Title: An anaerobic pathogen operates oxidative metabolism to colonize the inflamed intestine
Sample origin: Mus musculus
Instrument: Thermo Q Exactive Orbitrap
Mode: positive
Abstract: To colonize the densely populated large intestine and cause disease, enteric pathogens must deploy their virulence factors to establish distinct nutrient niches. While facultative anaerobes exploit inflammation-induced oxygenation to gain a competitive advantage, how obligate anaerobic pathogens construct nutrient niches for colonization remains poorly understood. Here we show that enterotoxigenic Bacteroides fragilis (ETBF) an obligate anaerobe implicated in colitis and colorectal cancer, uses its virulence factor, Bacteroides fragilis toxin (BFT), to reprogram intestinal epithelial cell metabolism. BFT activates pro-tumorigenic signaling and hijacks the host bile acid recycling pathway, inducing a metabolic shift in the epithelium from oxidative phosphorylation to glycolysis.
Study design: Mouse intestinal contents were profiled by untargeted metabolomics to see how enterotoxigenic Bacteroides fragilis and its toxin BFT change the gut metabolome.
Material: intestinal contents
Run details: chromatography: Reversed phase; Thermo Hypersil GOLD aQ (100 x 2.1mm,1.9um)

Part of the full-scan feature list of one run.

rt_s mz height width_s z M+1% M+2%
63 248.1241 2.0e6 3 - - -
63 278.1533 1.9e6 2 - - -
63 335.1197 1.9e6 3 - - -
63 328.1060 1.7e6 3 - - -
63 286.0533 1.5e6 5 - - -
63 159.1129 1.4e6 2 - - -
63 490.1767 1.4e6 2 - - -
63 109.0284 1.3e6 4 - - -
63 460.1660 1.3e6 3 - - -
63 374.1656 1.0e6 4 - - -
63 345.1767 9.0e5 5 - - -
63 445.2406 8.7e5 3 - - -
63 340.1250 8.2e5 3 - - -
63 402.1612 8.2e5 3 - - -
63 133.0689 8.0e5 2 - - -
64 276.1190 5.5e6 3 1 13 -
64 376.1462 3.7e6 3 1 16 -
64 198.0973 1.9e6 4 - - -
64 310.1140 1.8e6 3 - - -
64 339.1398 1.7e6 3 - - -
64 221.1132 1.6e6 3 - - -
64 336.1036 1.1e6 4 - - -
64 347.2287 1.1e6 2 - - -
64 81.0340 9.9e5 3 - - -
64 138.0545 9.5e5 1 - - -
64 174.1182 9.4e5 2 - - -
64 172.1194 8.1e5 3 - - -
64 476.1610 7.8e5 2 - - -
64 319.1248 7.2e6 5 1 13 -
64 88.0761 4.2e6 2 - - -
64 176.1395 2.8e6 3 - - -
64 231.1452 2.8e6 2 - - -
64 363.1145 2.5e6 4 - - -
64 264.1190 2.4e6 3 - - -
64 218.1136 1.9e6 3 - - -
64 407.1772 1.7e6 3 - - -
64 203.1027 1.6e6 3 - - -
64 386.1666 1.4e6 3 - - -
64 375.2238 1.2e6 3 - - -
64 214.1299 1.0e6 2 - - -
64 323.1449 9.7e5 4 - - -
64 309.1291 8.3e5 3 - - -
64 272.0877 7.7e5 4 - - -
64 255.0975 5.5e6 3 1 11 -
64 269.1132 4.6e6 3 1 14 -
64 246.1085 3.1e6 4 - - -
64 306.0931 2.9e6 4 - - -
64 249.0717 2.8e6 4 - - -
64 281.0801 2.1e6 3 - - -
64 202.0711 1.8e6 3 - - -
64 218.1248 1.7e6 2 - - -
64 369.1503 1.6e6 3 - - -
64 184.0639 1.6e6 3 - - -
64 175.0715 1.3e6 3 - - -
64 133.0738 1.1e6 3 - - -
64 244.1293 1.1e6 4 - - -
64 378.1332 1.1e6 6 - - -
64 506.2092 8.3e5 5 - - -
65 212.1129 4.9e6 3 - - -
65 195.0864 2.5e6 3 - - -
65 329.1567 2.3e6 3 - - -
65 171.0765 2.2e6 3 - - -
65 160.0969 1.8e6 4 - - -
65 360.1499 1.8e6 4 - - -
65 249.1558 1.5e6 2 - - -
65 359.1672 1.5e6 2 - - -
65 390.1617 1.4e6 4 - - -
65 310.1760 1.3e6 2 - - -
65 173.0422 1.3e6 3 - - -
65 127.0390 1.1e6 4 - - -
65 123.0552 1.1e6 3 - - -
65 145.1085 8.8e5 2 - - -
65 302.1346 8.3e5 3 - - -
65 85.0289 7.9e5 5 - - -
65 148.1333 7.8e6 2 1 8 -
65 351.1761 7.0e6 3 1 18 -
65 70.0652 6.5e6 3 1 7 -
65 191.1027 5.5e6 4 1 8 -
65 206.1520 3.5e6 4 - - -
65 330.1394 2.6e6 4 - - -
65 249.1081 2.2e6 5 - - -
65 359.1560 2.1e6 4 - - -
65 159.0514 1.9e6 3 - - -
65 162.0762 1.8e6 4 - - -
65 450.1465 1.3e6 4 - - -
65 416.1774 9.6e5 5 - - -
65 260.1241 9.5e5 8 - - -
65 395.1230 9.5e5 4 - - -
65 126.0662 8.4e5 2 - - -
65 505.1886 8.2e5 5 - - -
65 239.1390 7.8e5 2 - - -
65 335.1560 7.8e5 4 - - -
65 219.0976 3.9e6 4 1 11 -
65 333.1403 3.0e6 7 - - -
65 320.1451 2.0e6 4 - - -
65 264.0714 2.0e6 7 - - -
65 220.0816 1.4e6 5 - - -
65 186.0762 1.3e6 3 - - -
65 322.1431 1.2e6 3 - - -
65 143.0816 1.1e6 3 - - -
65 291.1298 9.8e5 3 - - -
65 97.0286 8.1e5 4 - - -
65 259.0925 8.0e5 3 - - -
65 313.1141 3.5e6 3 1 15 -
65 222.0973 2.5e6 4 - - -
65 364.0985 2.2e6 4 - - -
65 201.0870 1.4e6 3 - - -
65 238.1550 1.1e6 3 - - -
65 217.0820 9.1e5 5 - - -
65 231.1340 8.1e5 2 - - -
66 204.0868 5.1e6 4 1 10 -
66 238.0380 4.2e6 4 1 10 -
66 140.0707 3.2e6 2 - - -
66 314.1093 3.2e6 3 - - -
66 322.1244 2.5e6 4 - - -
66 246.0609 1.8e6 4 - - -
66 337.1604 1.4e6 3 - - -
66 357.1517 1.2e6 2 - - -
66 158.0813 1.2e6 6 - - -
66 379.1457 1.1e6 4 - - -
66 174.1126 1.1e6 3 - - -
66 190.1438 1.0e6 3 - - -
66 200.1394 9.8e5 2 - - -
66 353.1553 8.5e5 5 - - -
66 300.1288 8.5e5 5 - - -
66 425.1765 7.8e5 4 - - -
66 377.1302 6.5e6 6 - - -
66 176.0918 6.4e6 3 1 9 -
66 391.1458 5.4e6 7 1 17 -
66 508.2250 4.4e6 3 1 20 -
66 138.0550 3.6e6 3 - - -
66 318.1295 3.4e6 3 - - -
66 258.1449 3.3e6 3 - - -
66 236.1493 2.3e6 3 - - -
66 406.1568 2.1e6 4 - - -
66 228.0503 1.8e6 4 - - -
66 436.1674 1.4e6 3 - - -
66 305.1455 8.1e5 8 - - -
66 206.6537 7.9e5 3 - - -
66 294.1813 7.9e5 2 - - -
66 131.1180 6.7e6 2 1 7 -
66 229.1184 4.5e6 3 1 16 -
66 217.1184 1.8e6 3 - - -
66 487.1782 1.5e6 2 - - -
66 216.0980 1.5e6 3 - - -
66 373.1717 1.4e6 7 - - -
66 230.0959 1.3e6 2 - - -
66 224.0587 7.8e5 4 - - -
66 396.1071 7.7e5 4 - - -
66 330.1169 1.7e6 4 2 30 -
66 173.0922 1.1e6 3 - - -
66 114.0913 1.1e6 2 - - -
67 339.1761 3.2e6 3 1 17 -
67 242.1135 2.1e6 6 - - -
67 74.0964 1.8e6 2 - - -
67 176.1282 1.7e6 3 - - -
67 175.1078 1.6e6 6 - - -
67 464.1624 1.4e6 4 - - -
67 344.1560 1.1e6 4 - - -
67 420.1724 1.1e6 7 - - -
67 232.1292 1.0e6 3 - - -
67 342.0907 7.8e5 3 - - -
67 434.1517 3.0e6 4 1 23 -
67 104.0707 2.9e6 6 - - -
67 144.1020 2.5e6 3 - - -
67 124.0393 2.2e6 3 - - -
67 448.1674 2.1e6 4 1 20 -
67 383.2287 1.9e6 2 - - -
67 356.1814 1.5e6 3 - - -
67 192.1181 1.2e6 2 - - -
67 430.1926 1.0e6 4 - - -
67 255.1451 1.0e6 2 - - -
67 204.0326 8.3e5 2 - - -
67 170.0924 8.0e5 3 - - -
67 381.1503 8.0e5 3 - - -
67 260.1969 7.6e6 4 1 13 -
67 277.1030 2.9e6 5 - - -
67 341.1818 2.1e6 2 - - -
67 83.0496 1.3e6 2 - - -
67 269.1607 1.3e6 3 - - -
67 379.1821 1.3e6 3 - - -
67 154.0499 7.8e5 3 - - -
67 202.0823 6.5e6 3 1 9 -
67 263.1237 4.8e6 3 1 11 -
67 212.1030 3.4e6 4 1 11 -
67 334.1607 2.9e6 3 1 14 -
67 278.1234 2.0e6 4 - - -
67 160.1333 1.9e6 3 - - -
67 286.1396 1.7e6 5 - - -
67 241.1295 1.0e6 3 - - -
67 294.1181 8.1e5 5 - - -
68 187.0714 4.1e6 3 - - -
68 152.0568 4.0e6 3 - - -
68 147.1128 3.3e6 4 - - -
68 184.0718 3.2e6 3 - - -
68 268.1039 2.6e6 3 - - -
68 302.0982 1.7e6 7 - - -
68 565.2464 1.4e6 3 1 22 -
68 492.1930 1.3e6 6 - - -
68 245.1132 1.1e6 6 - - -
